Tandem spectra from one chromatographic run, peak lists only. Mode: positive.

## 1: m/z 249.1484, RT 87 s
strong (>30%): 57.0031 118.1080 161.0190 193.1550 249.1520
medium (5-30%): 58.9141 69.0020 81.0340 85.9350 95.0180 105.1231 107.0410 109.1141 115.1000 123.0930 133.1020 134.9530 136.9930 147.0671 149.1321 160.1201 175.0440 189.0621 203.0221 221.0291 226.0591 230.9220 231.2510

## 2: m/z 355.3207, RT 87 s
strong (>30%): 72.9270 91.0290 285.0600
medium (5-30%): 56.9430 268.9350
weak (<5%): 58.9861 67.0821 71.0290 74.9821 84.9930 88.0580 93.0740 94.9641 97.1030 99.0241 113.0280 121.1120 137.0841 155.1630 185.0951 198.9491 224.8741 266.9060 267.2850 285.9431 308.9710 337.2621 338.9150

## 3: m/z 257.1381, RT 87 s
strong (>30%): 56.9491 107.9750 135.9510 142.0410
medium (5-30%): 67.0550 69.0431 70.9101 81.0630 83.0281 85.0401 91.1110 95.0661 97.0060 109.1130 121.0990 121.9891 123.1400 133.0430 135.0380 159.1370 183.1410 192.9311 197.0591 199.0530 211.0470 214.9580 229.1690 238.9390

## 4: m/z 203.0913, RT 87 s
strong (>30%): 161.0730 203.0930
medium (5-30%): 54.9450 68.9960 81.0340 90.9741 92.9870 94.9901 105.0000 115.0170 119.1480 121.0310 129.0970 133.0960 142.9500 144.9960 146.0110 147.1530 156.9730 175.1320 185.0890
weak (<5%): 83.0680 87.0771 101.0301 133.8521 143.9451 159.0090 160.0480

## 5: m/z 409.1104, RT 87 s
strong (>30%): 229.0210 271.0400
medium (5-30%): 288.9491
weak (<5%): 57.0850 80.9300 89.0970 165.0450 184.8600 197.1671 211.0890 213.0730 226.0560 230.8290 241.0341 247.1180 260.0521 284.8450 303.2040 319.1320 320.7370 324.0540 335.1561 349.1790 351.3271 356.8250 373.8570 381.0610 391.3990

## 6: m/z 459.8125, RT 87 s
strong (>30%): 72.9871 148.9620 166.9920 221.0880 221.8920 224.9090 225.9701 239.1261 240.1080 299.1311 300.1161 439.8700
medium (5-30%): 91.0230 149.9300 168.1140 222.2450 227.0540 254.8440 256.1810 280.9460 286.1700 294.8650 296.0520 370.2050 386.4780 409.0450 416.1190 439.2531

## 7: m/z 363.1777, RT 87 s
strong (>30%): 57.0111 148.9521
medium (5-30%): 250.9970
weak (<5%): 95.1110 96.9311 104.9180 109.0981 141.1521 143.1250 145.0101 147.0701 151.0610 163.8881 189.0370 190.8620 206.8351 227.2651 246.9590 257.0060 266.7250 288.2130 291.8950 297.2010 303.0990 318.0590 326.8761 335.2580 345.8700

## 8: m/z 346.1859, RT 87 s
strong (>30%): 68.9250 98.8980 108.0960 175.0050 223.0591 317.7920
medium (5-30%): 54.9170 86.9990 109.0410 152.8060 165.0030 178.0550 185.0270 213.1511 216.2320 218.0180 221.0180 245.8990 247.1280 255.0490 268.2320 275.1581 293.1960 298.2321 302.0920 311.0271 327.8450 328.2100

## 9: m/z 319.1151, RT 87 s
strong (>30%): 99.0540 121.0531
medium (5-30%): 56.9590 58.0710 70.9350 74.9150 85.0440 107.0350 109.1480 112.9920 123.1620 126.9950 141.0060 157.0680 164.9781 168.9640 189.1360 191.1420 200.9061 208.9471 212.9990 217.1361 225.0700 259.2421 273.2760 291.0570 292.9301 301.2940

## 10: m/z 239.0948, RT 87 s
strong (>30%): 72.9320 90.9960 222.0840
medium (5-30%): 45.9111 54.9841 56.9600 59.0881 65.0110 68.9340 73.9950 82.0840 89.0710 92.0020 93.0301 94.9520 106.1141 109.0110 120.8700 123.0290 123.9571 132.9780 158.0551 164.1330 165.8330 183.9751 197.1910 204.9340 211.9810

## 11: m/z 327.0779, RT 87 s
strong (>30%): 220.9980 239.0540
medium (5-30%): 56.9980 73.0280 91.0240 98.9680 225.0190 229.0231 233.0621 233.9980
weak (<5%): 58.9871 82.9280 95.9111 111.0871 150.8850 153.9541 175.0661 191.0660 202.1430 222.9440 227.1941 234.8750 240.1641 250.8851 275.2910 282.3181 293.0160 309.9661

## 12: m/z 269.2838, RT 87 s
strong (>30%): 54.9440 99.0620
medium (5-30%): 56.9380 69.0790 70.9441 80.9960 83.0471 97.0791 121.1460 251.0040
weak (<5%): 84.9890 93.0020 95.0701 101.0540 107.1041 109.0550 111.0941 123.1280 125.1310 133.1470 142.1470 145.0890 148.9840 152.9990 170.9591 195.0760 209.1221 227.0730

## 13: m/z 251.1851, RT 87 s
strong (>30%): 56.8900 58.8921 60.0080 101.0280 196.0461 235.1820
medium (5-30%): 57.9150 82.9420 85.0671 98.9290 107.1061 111.0720 120.0950 121.1571 122.8391 130.9210 147.0240 149.0191 149.9820 151.0520 153.0890 154.0451 176.0991 199.9980 207.2571 218.8740 219.9890 234.0861

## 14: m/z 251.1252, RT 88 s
strong (>30%): 58.9370
medium (5-30%): 56.9070 95.0320 98.9260 120.1220 149.0690 152.9471 191.1340 233.0580
weak (<5%): 41.0460 81.0270 84.9880 93.0330 105.0200 109.1250 111.0530 117.0210 121.1620 122.9650 133.0581 135.1271 145.0871 151.9401 163.0830 175.0910 194.9681 205.1970 209.1210

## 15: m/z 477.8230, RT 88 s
strong (>30%): 148.9891 150.1190 167.9260 169.0281 221.9850 223.0350 224.0731 225.9040 226.9970 239.0811 241.1430 297.0771 298.2400 299.9830 301.8990 371.0250 372.1390 390.1750
medium (5-30%): 228.2570 239.9820 279.3021 295.0510 299.1720 302.2770 329.8170 357.7851 382.7200 438.9200

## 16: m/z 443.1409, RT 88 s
strong (>30%): 203.1021
medium (5-30%): 56.9841 71.0151 121.0900 139.0251 185.1230
weak (<5%): 81.0680 149.0720 157.0320 167.1020 203.9940 221.1300 222.1200 239.1090 240.0890 300.0090 315.3040

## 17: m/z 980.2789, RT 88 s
strong (>30%): 148.9060 224.8440 238.9560 298.9321 355.0061 358.8650 359.2250
medium (5-30%): 143.1430 183.1490 227.1380 235.1031 281.0200 295.8921 301.0280 307.0160 375.0950 399.4330 429.3571 457.1230 461.4500 609.8800 644.8180 654.0950 716.7230 749.0560 815.3260 872.5410 954.5350

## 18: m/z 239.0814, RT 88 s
strong (>30%): 73.0631 91.0321 104.9731 221.0780
medium (5-30%): 42.9240 54.9610 56.9100 59.0230 68.9980 80.9980 83.0800 88.9781 95.0730 97.0441 107.0031 109.0330 111.0440 118.9551 123.0150 137.0280 151.0421 153.0581 163.0310 179.1351 193.0270 211.1610
weak (<5%): 109.8690 127.0110

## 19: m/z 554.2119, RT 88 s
strong (>30%): 226.9700 241.0890 355.0250 371.1280
medium (5-30%): 91.1100 148.8790 150.9991 167.9561 177.2180 178.9490 221.0260 222.9580 223.2600 225.1800 239.2051 240.1240 241.8821 243.2160 257.1350 297.2391 298.9971 300.9730 355.3320 357.1360 373.2390 467.2450 482.0540 483.3250

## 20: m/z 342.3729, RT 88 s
strong (>30%): 56.9160 71.0270 91.0000 99.1290 307.1820
medium (5-30%): 72.9181 74.0441 81.0050 83.0101 83.9620 85.0980 92.0140 100.0070 108.9930 118.9200 126.1260 134.8981 138.9921 140.9881 159.0910 223.0570 243.2761 271.0670 282.0760 283.0570 296.1631 299.8530 325.9051

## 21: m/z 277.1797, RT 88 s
strong (>30%): 59.9430 236.1100
medium (5-30%): 56.9620 115.0350 121.0860 133.9881 137.9571 140.9291 148.9280 152.0220 158.0671 159.0070 161.9830 168.9130 179.1290 184.0371 187.0980 216.2761 219.1750 222.1040 232.0230 234.1460 235.0360 260.0131
weak (<5%): 99.8580 163.0700 166.8400 203.9001

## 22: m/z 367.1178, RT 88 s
strong (>30%): 56.9770 59.0870 225.9550 244.0570 348.9950
medium (5-30%): 90.9800 97.0430 107.8751 119.0371 148.9310 155.0490 159.1140 163.0310 185.0070 193.0291 195.0300 218.9791 245.1400 261.8150 269.2390 289.3230 292.2681 292.9210 299.2251 309.0570 313.1111 328.9990 349.3410

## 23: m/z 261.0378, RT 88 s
strong (>30%): 56.9390 67.0221 71.0471 84.9801 89.0090 95.0521 112.9620 133.0961 145.1640 148.9270 158.9320 159.8401 175.1711 185.1110 187.1800 201.0800 202.8910 215.8291 217.0300 219.2451 243.1900
medium (5-30%): 69.0100 78.9111 83.0230 98.9020 147.1190 188.9930 218.8760

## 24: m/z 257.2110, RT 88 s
strong (>30%): 56.9770 108.0151 122.0520 135.9810
medium (5-30%): 54.9420 69.0270 71.0370 81.0360 84.9770 91.0371 95.0430 105.0300 108.8861 112.9861 119.1160 121.1040 140.9470 142.1310 145.1551 155.0291 159.1191 161.0341 180.9880 183.0230 187.0961 196.8500 211.0730 229.1941

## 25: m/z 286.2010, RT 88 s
strong (>30%): 57.0470 82.9850 121.0120 145.0420 162.9180 218.8870 269.9390
medium (5-30%): 68.9980 71.0521 84.9830 85.9611 97.0911 99.0080 123.1191 125.0221 136.9010 151.0790 152.8600 168.1410 216.7751 225.0750 233.1811 239.1011 244.8360 254.0650 257.9870 268.1640 269.2710

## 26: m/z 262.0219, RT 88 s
strong (>30%): 57.0220 69.0020 81.0500 83.1001 93.0260 95.0271 113.0510 123.1210 133.0440 149.0970 160.8880 163.0660 187.1110 221.1341 245.0570
medium (5-30%): 67.0240 71.0171 86.9690 91.0011 104.9601 109.1000 118.9580 145.0420 189.0651 200.8571 218.9070 226.9630 234.9590

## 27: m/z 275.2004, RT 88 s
strong (>30%): 68.9140 95.1310 105.1010 109.1051 135.0101 137.0940 147.1670 187.1571 191.0580 197.1171 204.9931 257.0391
medium (5-30%): 56.9750 59.0061 81.0080 83.0380 97.1040 107.1401 122.9360 125.1680 149.1151 168.9840 189.0900 199.1230 202.8740 215.0460 219.0930 247.2020

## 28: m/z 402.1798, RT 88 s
strong (>30%): 99.0500 221.9980 225.0940 226.0370 239.1110 240.0390 295.0130 296.0830 300.0601
medium (5-30%): 72.9980 91.0040 92.0940 100.0230 128.9880 148.9740 150.0320 166.9270 168.0550 185.0620 221.0110 226.9510 227.8000 299.0390 313.1350 314.1151
weak (<5%): 74.0350 156.9030 228.1800

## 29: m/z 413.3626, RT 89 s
strong (>30%): 56.9760 70.9091 85.0511 97.0890 110.9120 129.0670 170.9090 189.0900 213.0041 300.9120 301.2260 311.6880 325.8900 385.0650
medium (5-30%): 95.1330 115.9440 148.9810 157.0521 161.1710 184.8131 210.1960 211.1781 223.2081 263.0930 264.9371 331.2200 344.0050 350.9980

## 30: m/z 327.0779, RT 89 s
strong (>30%): 98.9990
medium (5-30%): 174.9830 176.8540 222.0810 240.0980
weak (<5%): 68.9450 71.0380 85.0870 111.1450 123.1131 148.9771 159.0570 160.8510 181.1361 185.0440 187.0280 189.0400 203.2590 221.1300 225.0130 226.0980 238.7820 239.1640 253.1660 269.1660 293.0700 300.9821 311.3481

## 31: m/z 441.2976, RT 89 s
strong (>30%): 58.9300 98.9740 100.0300
medium (5-30%): 114.0931 117.0111 129.1630 159.0000 168.8640 175.0121 184.0291 187.8951 200.0560 217.1590 225.0460 241.0700 251.2901 262.0370 308.8961 326.4010 345.1360 352.0260 353.1360 370.2930 374.0330 389.3250 414.4750 423.7290 424.3531

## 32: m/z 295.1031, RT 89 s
strong (>30%): 91.0180 98.9300 226.1610 226.8400 227.1760 227.9841
medium (5-30%): 72.9570 74.0220 82.9690 83.8680 89.0520 92.9900 109.9571 120.9910 127.1701 196.1471 216.0300 225.0280 225.7890 229.7980 238.0660 269.0110 269.8191 280.1270 281.0920 282.0700 283.2780 283.8090

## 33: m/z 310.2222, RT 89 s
strong (>30%): 58.9871 101.0441
medium (5-30%): 56.8960 59.9870 95.1211 97.0890 117.0540 123.0620 138.1390 148.9801 162.0620 202.9970 224.9530 257.2830 264.9930 282.0840 293.1730
weak (<5%): 69.0060 88.0120 111.1381 117.9170 124.0481 169.0540 209.0640 228.2180 236.1180 251.0881 267.8891

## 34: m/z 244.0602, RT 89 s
strong (>30%): 54.9520 73.0370 83.1150 159.8801
medium (5-30%): 56.9601 81.0430 84.9041 112.0780 123.1140 131.9561 157.8941 188.1300 215.9900 226.1500
weak (<5%): 58.0670 96.9770 106.9640 110.9651 117.0251 141.0601 145.1170 161.9041 167.1410 169.9540 180.2050 181.0101 191.1480 198.2491

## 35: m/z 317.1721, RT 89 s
strong (>30%): 54.9550 56.9610 71.0081 78.9121 85.0450 95.0300 105.0661 121.0500 135.1771 140.9791 189.0400 197.0211 200.8250 215.0100 235.2030 261.1221 271.1880 273.2080 282.1581 299.1221
medium (5-30%): 68.9890 96.8590 111.1500 147.0991 183.1041 233.2610 243.1011 259.3230

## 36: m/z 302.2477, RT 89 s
strong (>30%): 99.0291
medium (5-30%): 54.9230 102.1180 123.0591 162.9830 202.1090 213.1210 302.2490
weak (<5%): 57.0280 66.9400 69.9750 81.0091 85.0020 95.0210 100.0870 111.1470 113.0250 121.1010 141.0540 144.9430 212.0030 231.1321 242.9940 249.1510 261.2260 267.2730 274.1180 284.1091

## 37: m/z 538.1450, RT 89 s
strong (>30%): 299.0221 300.1151 301.0740 416.9831
medium (5-30%): 73.0171 90.9611 148.9820 149.9720 151.0000 167.0120 167.9330 169.1660 222.9370 240.9691 282.0340 283.0230 345.9611 361.0560 414.8781 415.8300 416.3180 504.9570
weak (<5%): 221.1391 225.0121 239.1440 300.7010 360.6760 505.4100

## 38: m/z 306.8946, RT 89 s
strong (>30%): 121.0551 212.9220
medium (5-30%): 90.9030 99.0560 123.0721 148.9440 195.0070
weak (<5%): 58.9501 68.9250 95.0420 100.0191 109.1061 112.9391 125.0110 138.8850 143.1110 145.0390 160.0480 163.0340 179.0590 189.1220 218.9680 229.1880 235.0070 247.0011 265.2361 271.3421 279.0000

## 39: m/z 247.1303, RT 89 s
strong (>30%): 69.0461 115.0171 161.8740
medium (5-30%): 54.9300 56.9340 73.0130 83.0790 86.9910 94.9661 96.9601 99.0440 109.0090 110.9740 113.0390 118.9860 123.1471 124.9650 128.9581 133.8230 137.9900 162.9141 169.1280 190.0450 204.0721 217.9241 228.0110 229.2170 235.9740

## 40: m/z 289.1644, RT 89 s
strong (>30%): 56.9660 99.0071 125.1390 134.9940 229.0081 271.0500
medium (5-30%): 72.9670 80.9540 82.9450 93.0351 95.1310 104.8761 120.9840 123.1640 136.9461 143.1251 147.0380 149.0220 160.9810 163.0581 173.0121 186.8321 189.2040 196.9661 200.9721 230.8600 247.2340 261.0101

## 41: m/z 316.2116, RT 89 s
strong (>30%): 54.9020 56.9571 71.0050 85.0720 91.0751 121.0740 139.0711 140.0270 203.1310 204.1610 227.2040 260.1160 263.0970
medium (5-30%): 72.1011 81.0641 83.0160 92.0431 95.0050 96.9711 102.0470 113.0781 122.0300 123.0900 149.1040 150.0820 155.1041 245.0871 253.0130

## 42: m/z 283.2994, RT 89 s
strong (>30%): 88.0400 142.0630 143.1001
medium (5-30%): 54.9060 57.0231 266.2030
weak (<5%): 69.0491 71.0061 83.0180 84.0110 85.0581 95.0630 96.9511 99.0800 99.8890 122.1641 169.8530 189.0600 207.2331 224.0440 239.0460 243.0830 248.0880 252.2110 255.8940 266.7601 267.1800 269.8690

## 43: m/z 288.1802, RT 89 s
strong (>30%): 57.0251 68.8950 70.9631 72.9390 82.9660 94.9431 97.0090 99.0481 145.9431 148.9201 164.0911 214.1880 270.1310
medium (5-30%): 70.0090 81.0230 109.0000 119.0370 132.9340 134.9991 155.9560 161.9960 198.8550 207.2070 211.9501 229.0860 242.2010 244.9460 252.9561

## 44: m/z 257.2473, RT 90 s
strong (>30%): 54.9130 56.9550 69.0170 101.1110 111.1311 121.0630 129.0190 159.0071 175.1600 212.9320 215.0061 241.1120
medium (5-30%): 71.0170 81.0391 95.0310 99.0120 123.0831 133.0130 136.9660 149.0660 157.0220 177.1911 180.9621 185.2021 187.1660 189.1730 197.1571 240.7760

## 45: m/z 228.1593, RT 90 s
strong (>30%): 54.9151 55.9631 59.9490 83.1040
medium (5-30%): 56.9800 66.8840 68.9410 71.0640 72.9720 81.0010 84.0400 85.0660 87.9860 95.0161 102.0831 104.9880 108.0800 109.1051 113.0610 136.0640 149.0491 153.9931 163.9271 168.1251 200.0790 210.0040 211.2650 218.0070

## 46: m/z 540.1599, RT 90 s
strong (>30%): 299.0850 300.1090 301.0601 303.1351
medium (5-30%): 108.1300 110.0030 150.9670 165.9250 168.1481 169.0570 182.9711 206.9940 223.1110 237.8840 250.0251 284.3300 285.2090 302.0650 362.0641 419.0091 422.8520 424.1910 434.8010 435.1800 506.8900 507.2130 518.0630 531.4871

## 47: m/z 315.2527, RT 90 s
strong (>30%): 54.9320 71.0400 80.9760 91.0250 92.0590 121.0490 139.0490 148.9980 185.1030 203.0760 226.2611
medium (5-30%): 56.9650 69.0111 73.0361 81.9931 85.0301 93.0331 95.1211 99.0040 111.0431 149.9261 150.9850 157.0811 159.1071 187.0120 224.9640 227.1371 259.2801

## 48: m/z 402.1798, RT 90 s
strong (>30%): 56.9430 71.0780 91.0800 149.0670 166.9430 168.1461 221.1771 222.1051 223.0260 223.9840 224.9390 226.0141 226.9860 227.9041 239.8990 241.0300 242.0671 297.0400 298.0481 387.2850
medium (5-30%): 73.0941 99.9231 146.9221 169.9911 232.9850 239.0621 296.0630 301.7820

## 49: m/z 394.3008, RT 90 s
strong (>30%): 84.9470 120.0490 129.1041 150.9930 153.9531 159.0581 195.0440 206.2210 233.1670 252.8911 359.3381 376.1270 377.3340
medium (5-30%): 69.8930 99.9440 132.9540 138.9330 142.1200 144.1430 149.0470 189.1530 197.0411 214.1990 252.1630 263.1330 268.7310 282.0230 325.9590

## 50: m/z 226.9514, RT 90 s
strong (>30%): 55.0020 83.0480
medium (5-30%): 72.9530 209.1870
weak (<5%): 56.9460 69.0540 81.0401 84.8740 91.0390 93.0870 95.0340 97.0900 107.0710 109.1260 111.0571 121.0580 123.0680 125.0760 134.9691 139.0250 149.0390 152.9911 170.9871 190.9890

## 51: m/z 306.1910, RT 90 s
strong (>30%): 99.1100
medium (5-30%): 54.9050 72.9591 112.9900 163.9131 164.9710 197.9600 288.0380
weak (<5%): 56.0050 82.9411 88.0430 89.0851 96.9191 125.0550 150.1170 163.0350 168.0970 171.8371 176.9511 190.0970 207.2600 232.1220 235.2090 238.1310 241.7970 253.2760 259.7990 261.2471

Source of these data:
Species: Homo sapiens
Acquired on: Orbitrap Eclipse
Material: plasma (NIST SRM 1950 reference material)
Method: MS/MS in quadrupole linear ion trap
Project: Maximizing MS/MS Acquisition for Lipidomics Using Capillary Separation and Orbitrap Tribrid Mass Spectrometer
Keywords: lipidomics, nanoLC, tribrid instrument
